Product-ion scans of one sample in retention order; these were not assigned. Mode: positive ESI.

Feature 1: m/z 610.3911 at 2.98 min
87.0425 3
89.0585 30
133.0852 29
134.0887 3
177.1124 10
221.1387 3
591.3579 41
592.3628 13
593.3629 3
608.3853 100
610.3921 7

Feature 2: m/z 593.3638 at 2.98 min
87.0421 6
89.0586 69
90.0617 3
131.0685 4
133.0851 74
134.0881 6
175.0977 4
177.1119 41
178.1149 5
221.1385 17
222.1415 2
265.1648 11
266.1694 2
283.1734 3
309.1905 6
327.2054 3
353.2188 6
397.2456 5
503.3003 3
547.3315 3
591.3588 100
593.3614 7

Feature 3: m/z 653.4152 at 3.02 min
87.0424 5
89.0586 61
90.0619 2
131.0717 5
133.0854 66
134.0891 7
135.0963 2
175.0979 3
177.1118 17
221.1379 8
265.1640 4
309.1925 4
353.2128 3
635.3862 97
636.3907 29
637.3949 5
653.4153 100

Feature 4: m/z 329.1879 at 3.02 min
88.0717 7
89.0580 100
90.0585 5
102.0659 5
104.0635 4
131.0457 5
132.0672 5
133.0856 56
134.0884 6
144.0767 40
165.0773 5
166.0899 51
175.0940 10
177.1096 27
188.1015 25
189.0432 5
201.1125 5
210.1117 8
217.1059 6
227.1059 5
307.1605 5
329.1901 7

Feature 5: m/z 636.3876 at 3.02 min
87.0422 16
89.0586 71
131.0681 3
133.0852 100
134.0895 8
175.0965 7
177.1114 52
178.1168 6
219.1233 5
221.1392 20
265.1634 12
283.1748 3
309.1916 5
327.2043 3
353.2188 6
371.2279 4
397.2433 5
441.2761 5
459.2759 3
485.2919 3
591.3565 4
636.3892 44

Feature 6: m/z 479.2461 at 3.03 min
84.0813 5
89.0584 6
109.0092 6
140.0437 6
178.1187 5
215.0656 5
223.0673 11
227.0680 6
264.0930 6
275.0910 5
279.1317 6
299.1633 5
308.0948 5
349.1831 5
352.1148 7
359.0420 5
418.1203 5
421.1360 5
425.1813 5
461.3013 6
471.2388 5
479.2469 100

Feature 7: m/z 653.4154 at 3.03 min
87.0431 6
89.0584 56
90.0622 3
131.0709 4
133.0855 65
134.0889 4
175.0946 2
177.1118 24
178.1168 3
221.1373 6
265.1663 3
309.1928 3
353.2139 2
397.2423 3
635.3854 98
636.3893 32
637.3888 6
653.4156 100

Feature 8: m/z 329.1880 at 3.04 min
80.0526 4
89.0584 100
111.0304 2
111.0704 4
117.0948 2
133.0849 50
134.0912 3
144.0771 53
166.0890 51
173.0767 3
175.0964 6
177.1113 33
188.1033 39
210.0566 3
210.1147 15
221.1367 11
232.1323 2
265.1637 4
283.1793 5
288.1499 3
295.0956 3
319.2033 3

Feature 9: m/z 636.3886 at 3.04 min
87.0427 9
89.0586 80
90.0618 4
131.0695 7
133.0856 100
134.0883 7
175.0970 7
177.1117 42
219.1230 4
221.1383 18
265.1644 13
283.1761 3
309.1924 8
327.1988 4
353.2183 6
371.2289 3
397.2428 4
441.2714 5
485.2916 4
547.3354 3
591.3574 5
636.3875 42

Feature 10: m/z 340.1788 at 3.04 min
89.0543 1
133.0855 1
134.0884 1
142.0369 1
144.0795 1
151.0373 1
188.1003 1
210.1190 1
211.1219 1
221.1403 1
263.1224 1
278.0972 1
318.1547 1
331.9638 1
337.6908 1
338.1745 7
338.6516 1
338.6784 1
340.1794 100

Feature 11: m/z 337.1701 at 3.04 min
89.0583 11
133.0842 6
144.0765 4
145.0155 2
161.0641 2
163.0272 2
166.0893 5
177.1145 3
183.0790 2
188.1022 7
189.0438 2
207.0529 6
210.1172 6
218.0973 2
233.0712 4
251.0800 3
277.0993 2
293.1430 2
315.1588 7
321.1196 3
329.1883 4
337.1707 100

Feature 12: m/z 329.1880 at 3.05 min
89.0583 100
90.0623 12
133.0846 52
134.0889 4
144.0776 67
166.0893 73
175.0920 11
177.1117 31
178.1139 8
188.1043 13
189.0872 7
210.1163 17
211.0765 6
213.0862 5
221.1356 7
222.1406 7
244.0935 4
253.0823 10
267.0967 12
277.0914 7
283.1809 10
295.0976 15

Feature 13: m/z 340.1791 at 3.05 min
89.0588 2
90.0625 1
111.0331 1
120.0459 1
132.0977 1
133.0837 3
143.0734 1
178.1136 1
183.0755 1
210.1212 1
215.1487 1
233.0734 1
280.0967 1
306.1649 1
317.1300 1
319.0714 1
337.1720 1
337.6676 1
338.1879 1
338.6787 1
340.1792 100

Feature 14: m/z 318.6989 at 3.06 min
80.0530 15
87.0418 7
89.0582 100
102.0668 20
107.0700 3
113.0277 2
124.0799 14
131.0672 2
133.0849 72
134.0913 2
146.0929 12
155.0987 19
164.1023 5
168.1082 5
175.0985 2
177.1126 33
178.1114 4
195.1264 3
199.1243 4
221.1388 4
265.1603 2

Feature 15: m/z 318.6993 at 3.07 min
80.0545 11
87.0409 4
89.0372 3
89.0590 100
90.0607 5
102.0663 18
107.0726 3
124.0794 3
133.0848 77
146.0943 7
155.0992 19
168.0912 8
177.1132 25
178.1140 3
179.1134 4
195.1235 4
222.1415 3
232.0066 3
259.1114 4
316.0726 3
317.1108 4
317.1313 4

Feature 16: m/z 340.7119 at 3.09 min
80.0530 14
87.0426 6
89.0582 96
90.0619 4
102.0668 19
111.0730 3
124.0807 20
131.0699 4
133.0855 100
134.0909 6
142.0945 3
146.0936 13
155.0994 29
156.1038 2
168.1080 3
175.0962 2
177.1120 42
178.1160 3
199.1253 7
221.1411 5
265.1588 2

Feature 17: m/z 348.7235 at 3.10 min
80.0524 8
87.0410 4
89.0584 100
102.0668 14
111.0755 4
117.0917 5
124.0791 12
133.0853 91
144.0767 19
155.0992 19
164.1080 4
166.0898 27
177.1118 47
178.1188 5
188.1051 17
199.1252 8
221.1381 18
243.1566 5
265.1682 7
318.2009 4
340.2116 17
340.7081 5

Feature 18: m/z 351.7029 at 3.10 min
80.0532 3
89.0584 100
90.0612 6
107.0666 2
122.0632 5
131.0686 5
133.0852 72
134.0887 6
144.0770 86
166.0898 65
167.0947 4
177.1141 30
178.1149 4
188.1030 25
189.0738 2
195.1261 3
210.1159 28
219.1107 3
221.1378 13
232.1272 5
254.1425 4
276.1485 3

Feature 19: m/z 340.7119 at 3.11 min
80.0530 13
87.0435 7
89.0583 100
90.0615 5
102.0673 24
111.0718 3
124.0804 21
131.0713 4
133.0853 85
134.0878 7
142.0910 2
146.0928 9
151.0969 2
155.0989 21
164.1033 3
168.1089 4
177.1126 43
178.1160 2
199.1261 4
221.1390 10
265.1608 2

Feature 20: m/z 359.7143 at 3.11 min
89.0576 100
90.0619 7
133.0854 53
134.0908 8
144.0754 37
166.0902 43
177.1132 15
188.1041 37
207.0559 16
210.1165 23
218.0962 8
221.1395 11
232.1351 15
233.0644 7
251.0804 11
254.1423 13
276.1579 7
277.0957 16
329.1865 8
337.1718 24
351.2019 40
351.7064 14

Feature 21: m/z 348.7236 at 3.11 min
80.0533 8
87.0426 5
89.0582 100
102.0652 10
124.0797 6
131.0703 4
133.0858 70
144.0766 24
146.0942 6
155.0991 13
156.1019 5
166.0903 12
177.1122 41
188.1020 14
199.1248 12
210.1175 7
221.1376 20
232.1311 4
243.1492 4
309.1895 4
318.1964 5
340.2102 9

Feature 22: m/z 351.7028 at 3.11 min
87.0421 3
89.0583 100
90.0620 6
122.0626 4
133.0845 48
134.0903 9
144.0760 69
160.0776 2
166.0887 41
175.0991 4
177.1140 27
178.1144 3
188.1036 31
210.1172 20
217.1001 4
221.1385 10
222.1431 4
232.1298 8
259.1111 3
265.1667 2
283.1739 2
287.1362 4

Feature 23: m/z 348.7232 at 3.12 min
80.0537 6
89.0586 100
90.0619 5
102.0664 19
103.0352 7
103.0748 4
124.0801 12
133.0851 84
144.0766 34
146.0920 6
155.0999 26
166.0911 24
175.1000 5
177.1116 57
188.1006 9
199.1239 12
210.1159 7
221.1389 16
232.1303 6
243.1534 5
340.2104 12
340.7095 5

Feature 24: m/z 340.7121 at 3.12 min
80.0535 15
87.0423 5
89.0581 100
90.0627 7
102.0665 20
111.0745 5
117.0907 3
124.0797 31
133.0849 83
134.0880 5
146.0935 14
155.0985 17
168.1036 3
177.1114 47
178.1190 4
190.1159 3
199.1263 5
221.1400 10
305.1809 3
309.1921 3
327.2017 3
339.1127 5

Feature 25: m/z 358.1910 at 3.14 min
89.0586 100
103.0373 23
133.0856 53
144.0777 35
147.0446 18
161.0551 16
166.0911 44
173.0753 17
174.0780 20
177.1176 55
188.1009 27
189.0500 19
192.0983 19
195.0922 33
199.1276 20
210.1188 38
232.1309 25
233.0685 24
240.1203 26
307.1664 26
329.2046 20
351.2003 42

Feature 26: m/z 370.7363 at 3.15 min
80.0536 14
87.0421 12
89.0580 100
90.0619 8
102.0658 12
124.0806 9
133.0858 95
144.0772 14
146.0886 5
155.0999 18
166.0904 23
177.1111 45
188.1029 10
199.1253 15
210.1176 7
221.1392 23
243.1525 4
265.1626 5
283.1721 4
362.2258 12
362.7292 11
369.1785 8

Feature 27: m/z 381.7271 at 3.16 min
80.0524 5
89.0580 100
90.0623 5
133.0849 75
134.0909 8
144.0766 37
145.0177 5
166.0911 48
177.1115 23
188.1039 48
210.1178 21
221.1383 9
232.1297 21
254.1411 7
277.0932 4
321.1267 4
351.2045 4
359.1819 12
362.2205 5
362.7320 6
373.2124 43
373.7190 13

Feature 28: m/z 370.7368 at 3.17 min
80.0528 4
87.0419 11
89.0585 100
102.0672 12
122.0604 3
124.0817 10
131.0697 4
133.0854 84
144.0752 18
146.0922 5
155.1001 18
166.0905 18
168.1067 4
177.1128 49
188.1034 11
199.1246 13
210.1166 7
221.1381 16
243.1501 5
265.1659 9
362.2211 10
362.7308 5

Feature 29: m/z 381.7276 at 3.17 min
89.0583 100
133.0850 82
134.0873 8
144.0757 41
166.0908 47
175.0922 7
177.1111 39
188.1035 45
207.0555 13
210.1176 38
221.1388 11
232.1301 29
233.0669 20
251.0765 9
254.1415 14
321.1205 8
359.1859 11
362.2271 13
362.7253 10
373.2156 70
373.7100 18
374.2202 18

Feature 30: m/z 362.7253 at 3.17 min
80.0531 14
87.0411 6
89.0585 100
90.0609 6
102.0671 29
107.0691 4
124.0801 18
131.0684 4
133.0858 81
146.0943 13
155.0989 35
164.1078 2
168.1079 2
176.1128 2
177.1121 49
178.1170 5
186.1157 2
199.1262 8
221.1365 12
222.1462 2
243.1534 2

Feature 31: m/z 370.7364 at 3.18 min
80.0533 16
87.0429 17
89.0579 100
102.0666 7
103.0373 7
107.0684 6
124.0801 24
131.0713 11
133.0840 83
144.0737 16
155.0993 19
166.0900 16
177.1119 55
178.1131 7
188.1028 26
199.1283 20
210.1142 10
221.1364 27
243.1500 18
265.1604 12
283.1770 7
362.2198 21

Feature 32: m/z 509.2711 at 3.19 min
89.0569 23
133.0846 9
177.1100 3
188.0918 3
195.1222 3
201.0489 3
229.1511 3
239.1465 5
331.1809 4
357.1599 7
374.2190 4
375.1784 16
376.1750 4
393.1886 29
394.1890 6
395.2034 4
461.7695 5
469.7860 4
491.2562 4
501.7953 6
507.2392 3
509.2742 100

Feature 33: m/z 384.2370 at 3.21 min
80.0536 15
87.0422 5
89.0583 100
90.0619 3
102.0660 17
111.0701 5
124.0807 15
131.0689 6
133.0858 85
134.0882 7
146.0946 10
155.0988 31
164.1055 4
168.1049 4
175.0967 3
177.1121 57
178.1130 3
190.1207 4
199.1261 15
221.1380 11
265.1633 4
309.1940 2

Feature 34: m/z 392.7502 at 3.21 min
80.0522 6
87.0423 5
89.0586 100
102.0668 6
124.0817 6
131.0696 7
133.0845 60
134.0907 6
144.0770 12
155.0979 13
166.0900 12
175.0961 5
177.1127 42
188.1045 12
199.1252 19
210.1157 5
221.1386 21
243.1496 9
254.1409 4
384.2352 8
384.7346 6
391.1955 6

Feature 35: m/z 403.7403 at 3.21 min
87.0424 9
89.0580 100
131.0699 9
133.0853 87
144.0754 23
166.0898 55
177.1111 42
188.1019 39
210.1173 28
221.1405 12
232.1317 34
233.0674 9
254.1436 21
265.1648 9
276.1571 9
277.0977 9
373.2122 12
381.1891 11
384.2351 10
384.7374 12
395.2272 52
395.7292 24

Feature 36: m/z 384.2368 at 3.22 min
80.0527 17
87.0432 10
89.0582 100
90.0624 5
91.0730 3
102.0659 17
107.0706 3
111.0735 5
124.0803 21
131.0692 5
133.0856 92
134.0879 6
146.0921 8
155.0992 32
168.1084 8
175.0968 4
177.1113 48
178.1136 4
199.1262 26
221.1383 14
243.1514 5
265.1688 3

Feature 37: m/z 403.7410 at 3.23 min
89.0579 100
133.0845 89
134.0871 7
144.0772 45
164.0994 6
166.0904 31
177.1118 35
188.1027 42
207.0551 10
210.1174 37
221.1412 13
232.1293 26
240.1168 6
251.0782 6
254.1441 16
261.1282 11
276.1560 8
277.0997 17
283.1711 6
381.2014 14
395.2261 48
395.7289 15

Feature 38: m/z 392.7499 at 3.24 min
89.0582 100
90.0610 8
102.0655 11
103.0400 6
124.0815 17
131.0693 6
133.0854 71
144.0774 13
155.0975 21
164.1030 5
166.0897 20
175.0961 11
177.1121 54
183.1558 5
184.1018 8
195.1237 7
221.1378 20
265.1648 6
266.1696 7
353.2151 5
371.2025 7
384.2410 11

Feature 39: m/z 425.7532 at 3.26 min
89.0582 100
133.0854 96
134.0918 7
144.0772 35
166.0910 43
177.1117 35
188.1031 60
199.1285 9
210.1165 43
221.1385 14
232.1306 38
243.1485 7
254.1456 23
395.2245 10
395.7294 8
403.2138 9
406.2529 13
406.7463 13
414.7672 12
417.2392 68
417.7399 33
418.2450 12

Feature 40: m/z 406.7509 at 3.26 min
80.0530 11
87.0424 11
89.0583 91
90.0628 3
102.0671 25
124.0798 27
131.0713 4
133.0617 3
133.0857 100
134.0872 8
146.0958 13
155.0995 35
164.1023 3
168.1096 6
175.0921 3
177.1122 54
190.1266 4
199.1249 14
200.1282 3
221.1393 15
265.1650 4
406.7555 6

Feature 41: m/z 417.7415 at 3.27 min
80.0536 7
87.0427 9
89.0585 100
90.0614 20
103.0403 6
107.0714 5
124.0823 6
133.0856 91
134.0919 9
144.0770 85
147.0664 5
155.0959 9
166.0906 68
177.1128 53
188.1033 58
210.1166 30
217.1018 6
232.1297 15
254.1416 10
393.2061 5
406.7498 9
417.7394 5

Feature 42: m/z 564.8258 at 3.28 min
89.0577 47
133.0854 62
177.1099 16
221.1377 14
239.1496 12
243.1212 14
261.1352 13
305.1573 13
331.1731 10
349.1845 9
393.2274 8
415.2263 9
437.2328 11
481.2637 11
514.7782 8
516.2866 9
534.3018 10
545.3218 9
553.8336 22
556.3078 100
556.8109 64
557.3079 14

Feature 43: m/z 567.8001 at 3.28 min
89.0572 17
111.0456 11
133.0838 31
177.1093 10
199.1266 5
217.1037 6
250.1423 6
251.0806 7
306.1586 7
327.2000 6
351.1780 5
393.1988 6
394.2046 7
481.2734 5
516.2867 5
556.3063 40
556.8102 23
557.3235 7
564.2875 17
564.8007 43
565.2920 12
567.7998 100

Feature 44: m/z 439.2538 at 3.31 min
80.0542 8
87.0424 8
89.0586 100
90.0615 6
102.0668 4
133.0853 93
134.0884 12
144.0772 36
155.0968 9
166.0897 29
175.0949 5
177.1119 49
188.1034 48
199.1266 10
210.1173 17
221.1392 25
232.1310 14
243.1530 9
254.1436 9
265.1667 9
428.2640 6
439.2523 7

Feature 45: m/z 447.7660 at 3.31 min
89.0588 100
90.0615 8
133.0850 93
134.0884 10
144.0777 49
166.0914 27
177.1128 48
188.1035 47
210.1163 36
221.1392 49
232.1291 27
233.0711 8
240.1163 10
254.1464 16
276.1507 10
277.0986 11
331.1760 9
428.2673 18
428.7654 18
439.2522 84
439.7562 33
440.2517 9

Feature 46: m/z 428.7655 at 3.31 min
80.0534 10
87.0427 10
89.0586 100
90.0618 2
102.0673 13
107.0706 2
111.0720 3
124.0809 13
131.0685 4
133.0849 92
134.0895 4
142.0907 4
146.0933 12
155.0990 28
164.1058 3
168.1068 3
175.0965 3
177.1117 56
199.1246 15
221.1384 20
243.1528 8
265.1638 5

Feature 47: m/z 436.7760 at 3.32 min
80.0541 7
87.0421 12
89.0582 93
90.0642 6
133.0851 100
134.0902 12
144.0759 23
155.0990 30
166.0917 25
175.0953 7
177.1121 64
178.1170 7
188.1024 29
199.1235 17
210.1150 10
221.1388 25
232.1300 13
243.1531 17
265.1643 6
428.2677 11
435.2233 12
436.7761 6

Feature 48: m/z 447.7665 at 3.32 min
87.0405 12
89.0582 100
90.0639 17
102.0668 13
133.0853 97
144.0784 31
155.0965 14
166.0904 36
177.1118 66
188.1011 19
210.1120 39
221.1394 25
232.1293 27
254.1431 20
265.1630 18
283.1717 14
428.2570 14
436.7761 17
439.2539 94
439.7540 53
440.2641 21
446.2337 12

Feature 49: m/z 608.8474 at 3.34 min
87.0419 22
89.0585 100
133.0872 73
134.0860 18
145.0177 17
155.0742 18
177.1116 62
217.1017 20
233.0710 17
251.0827 18
261.1278 28
277.0930 21
305.1551 21
349.1793 17
393.2089 23
437.2336 18
567.8304 17
589.3448 31
597.8604 27
600.3314 82
600.8337 98
601.3417 34

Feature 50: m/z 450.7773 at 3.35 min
80.0536 11
87.0427 17
89.0584 100
90.0628 3
102.0664 12
111.0717 3
124.0802 16
131.0698 5
133.0850 100
134.0901 10
135.0841 3
135.0983 3
146.0911 9
155.0987 35
168.1075 8
177.1131 51
178.1151 5
199.1260 18
221.1397 31
243.1531 9
265.1656 8
443.7566 3

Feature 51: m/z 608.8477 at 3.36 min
89.0590 52
133.0845 56
175.0944 8
177.1096 11
217.1061 8
221.1413 9
239.1483 9
243.1214 12
261.1321 10
263.1475 8
283.1843 14
349.1900 9
371.1962 9
393.2095 29
437.2381 16
481.2681 13
525.2833 14
560.3211 10
598.3489 10
600.3348 100
600.8412 39
601.3404 19

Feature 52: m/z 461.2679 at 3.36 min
87.0419 10
89.0586 100
102.0666 7
117.0897 5
133.0852 92
134.0881 9
144.0771 25
155.1002 12
166.0900 44
175.0953 5
177.1122 42
178.1148 5
188.1032 22
199.1281 12
210.1140 15
221.1393 30
232.1323 9
243.1520 8
254.1463 10
265.1649 9
450.2765 10
461.2684 12

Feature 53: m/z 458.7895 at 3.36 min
80.0535 11
87.0425 9
89.0586 100
90.0632 8
102.0644 7
124.0815 8
131.0684 9
133.0851 67
144.0783 16
155.1001 14
166.0897 23
177.1113 71
178.1136 7
188.1022 21
199.1239 21
210.1160 16
221.1387 26
232.1352 8
243.1547 7
450.2739 11
450.7777 6
457.2380 15

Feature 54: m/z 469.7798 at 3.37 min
89.0587 93
133.0852 100
144.0754 22
166.0872 15
177.1127 47
188.1047 14
210.1171 27
221.1413 14
232.1308 30
233.0740 13
243.1505 12
254.1463 13
276.1554 11
298.1691 10
447.2338 12
450.2788 21
450.7780 14
451.2807 9
458.7884 17
461.2703 71
461.7687 54
462.2662 11

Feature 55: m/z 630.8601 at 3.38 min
89.0583 50
133.0861 58
137.0617 7
177.1133 21
199.0969 8
217.1023 7
243.1240 9
261.1321 6
283.1800 7
305.1559 11
327.2031 9
438.2378 6
459.2447 6
481.2649 15
507.2749 8
611.3546 10
619.8644 13
620.3686 15
622.3446 100
622.8534 68
623.3503 18
623.8532 6

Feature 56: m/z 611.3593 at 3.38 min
87.0428 13
89.0585 100
90.0619 9
95.0469 8
113.0611 10
133.0857 64
177.1123 25
199.1005 7
239.1497 20
243.1217 9
250.1423 7
283.1689 7
287.1501 7
305.1567 13
316.6887 7
327.2063 7
437.2323 7
481.2613 8
600.3351 30
600.8372 9
608.3205 32
608.8364 13

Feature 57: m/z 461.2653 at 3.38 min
80.0528 8
87.0425 16
89.0585 100
102.0684 15
131.0690 12
133.0853 99
134.0857 9
144.0771 34
155.0972 19
166.0899 14
177.1138 49
178.1163 7
188.1058 11
189.1120 7
199.1292 13
210.1149 20
221.1394 33
232.1292 13
265.1689 7
353.2230 8
437.2413 9
450.2769 10

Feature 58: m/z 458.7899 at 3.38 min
80.0525 19
87.0401 14
89.0583 75
102.0678 7
103.0367 10
117.0904 5
124.0792 20
133.0857 100
144.0782 11
146.0984 8
155.0996 23
166.0879 13
177.1113 48
178.1144 7
188.1028 14
195.0931 6
199.1257 19
221.1386 30
243.1479 6
450.2798 8
450.7727 5
457.2385 11

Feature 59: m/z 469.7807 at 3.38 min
80.0535 17
89.0583 100
103.0371 28
133.0852 78
144.0789 12
155.0968 15
166.0908 16
177.1125 53
188.1041 13
210.1164 14
217.1064 11
221.1399 9
232.1366 9
243.1484 7
254.1376 9
261.1331 7
276.1544 10
439.2533 6
442.8692 7
450.2790 8
461.2693 42
461.7737 14

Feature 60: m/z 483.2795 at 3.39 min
80.0538 5
87.0418 4
89.0585 100
131.0686 5
133.0854 78
134.0891 5
144.0761 13
146.0947 4
155.0989 15
166.0898 28
177.1118 44
188.1033 19
199.1249 13
210.1171 19
221.1397 31
232.1306 10
243.1521 13
254.1436 10
265.1653 9
472.2899 6
480.8004 4
481.3094 4

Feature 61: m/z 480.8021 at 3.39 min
87.0425 11
89.0581 100
102.0667 7
117.0899 6
124.0795 5
131.0684 7
133.0850 78
144.0762 18
155.0979 8
166.0911 19
175.0916 4
177.1119 49
188.1032 16
199.1266 9
210.1168 12
221.1377 18
232.1300 8
243.1498 9
265.1629 7
349.1815 4
472.7891 4
479.2494 17

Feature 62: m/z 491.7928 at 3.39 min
89.0584 99
102.0684 12
124.0794 9
133.0856 100
134.0881 11
144.0755 20
166.0888 32
177.1134 56
188.1047 44
210.1183 19
221.1399 36
232.1280 21
254.1413 12
265.1682 17
276.1553 11
439.7570 8
472.7864 9
480.8083 20
481.3133 17
483.2779 60
483.7798 24
484.2823 12

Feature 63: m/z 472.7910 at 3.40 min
80.0527 10
87.0426 15
89.0588 80
90.0628 5
102.0661 10
111.0703 4
117.0904 5
124.0811 11
133.0846 100
134.0881 5
146.0940 11
155.0994 27
164.1045 3
168.1073 5
175.0970 7
177.1118 66
188.1034 3
199.1269 12
221.1382 28
243.1497 7
265.1664 5
327.2031 3

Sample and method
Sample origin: Homo sapiens
Acquired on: maXis impact HD
This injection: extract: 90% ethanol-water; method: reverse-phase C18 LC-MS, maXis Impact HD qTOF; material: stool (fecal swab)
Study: American Gut Phase 1 - Metabolomics
Tags: human, stool, fecal, metabolome
Accession: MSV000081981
